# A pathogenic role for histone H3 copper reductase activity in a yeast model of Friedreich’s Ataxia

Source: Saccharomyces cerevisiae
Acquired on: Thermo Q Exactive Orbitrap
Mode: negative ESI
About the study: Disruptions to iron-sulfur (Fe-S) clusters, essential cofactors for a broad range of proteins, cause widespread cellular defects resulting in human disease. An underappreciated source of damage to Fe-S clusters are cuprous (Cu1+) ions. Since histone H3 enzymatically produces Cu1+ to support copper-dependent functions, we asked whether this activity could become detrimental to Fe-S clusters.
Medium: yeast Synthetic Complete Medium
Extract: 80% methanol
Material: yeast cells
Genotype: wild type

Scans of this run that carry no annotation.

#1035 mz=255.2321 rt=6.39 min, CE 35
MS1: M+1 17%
[59.0124,1%]
[71.0123,2%]
[74.0234,1%]
[78.9575,2%]
[89.0233,2%]
[101.0230,2%]
[103.0274,1%]
[110.0711,1%]
[123.0267,1%]
[134.0459,2%]
[154.0612,1%]
[167.0923,1%]
[211.0830,1%]
[255.2322,100%]

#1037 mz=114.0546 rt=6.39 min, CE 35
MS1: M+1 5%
[66.0336,2%]
[71.0126,1%]
[86.0230,1%]
[114.0546,100%]

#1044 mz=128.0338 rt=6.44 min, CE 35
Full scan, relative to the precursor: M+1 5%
[57.0331,14%]
[58.0285,31%]
[73.0280,23%]
[75.0070,23%]
[85.0644,68%]
[86.0232,20%]
[86.0596,42%]
[87.0074,20%]
[87.0434,28%]
[87.0549,12%]
[112.0390,100%]
[113.0229,15%]

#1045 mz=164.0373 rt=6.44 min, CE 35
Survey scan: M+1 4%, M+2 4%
[60.9739,14%]
[63.9610,71%]
[72.0077,25%]
[76.9688,69%]
[79.9559,82%]
[80.9637,10%]
[100.0389,100%]
[121.0284,7%]
[147.0445,9%]
[149.0139,16%]
[164.0374,58%]

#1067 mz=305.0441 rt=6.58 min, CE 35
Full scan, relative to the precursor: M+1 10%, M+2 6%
[74.0231,35%]
[99.0549,22%]
[105.0176,13%]
[128.0337,60%]
[143.0445,100%]
[146.0446,13%]
[160.0061,26%]
[161.0093,12%]
[166.0686,11%]
[167.0448,11%]
[179.0446,13%]
[210.0873,18%]
[226.0544,14%]
[254.0501,11%]

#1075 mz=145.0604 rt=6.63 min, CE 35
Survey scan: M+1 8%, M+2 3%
[73.0392,12%]
[88.0389,100%]
[101.0705,22%]
[145.0603,47%]

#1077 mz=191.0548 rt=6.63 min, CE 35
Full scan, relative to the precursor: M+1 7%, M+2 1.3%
[72.9916,40%]
[73.0279,7%]
[85.0280,48%]
[93.0331,14%]
[99.0073,100%]
[99.0436,7%]
[111.0437,50%]
[117.0179,32%]
[129.0179,17%]
[155.0342,4%]
[173.0442,21%]
[191.0549,67%]

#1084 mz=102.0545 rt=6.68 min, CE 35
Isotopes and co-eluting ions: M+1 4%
[59.0124,3%]
[60.9917,1%]
[73.0279,2%]
[102.0546,100%]

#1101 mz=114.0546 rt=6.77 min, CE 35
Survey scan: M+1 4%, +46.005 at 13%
[66.0335,2%]
[71.0124,1%]
[86.0233,1%]
[114.0546,100%]

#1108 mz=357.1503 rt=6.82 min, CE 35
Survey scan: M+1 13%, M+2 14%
[74.0233,17%]
[85.0392,6%]
[87.0549,8%]
[131.0447,100%]
[175.0714,56%]

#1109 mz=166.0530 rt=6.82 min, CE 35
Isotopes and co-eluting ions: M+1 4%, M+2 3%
[68.9943,3%]
[75.0073,3%]
[76.0107,2%]
[78.9575,4%]
[79.9558,35%]
[80.9637,3%]
[107.0474,3%]
[122.0709,11%]
[166.0531,100%]

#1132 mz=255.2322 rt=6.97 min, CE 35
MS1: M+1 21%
[87.0073,10%]
[89.0052,12%]
[101.0050,4%]
[131.0157,7%]
[149.0265,22%]
[167.0370,68%]
[255.2322,100%]
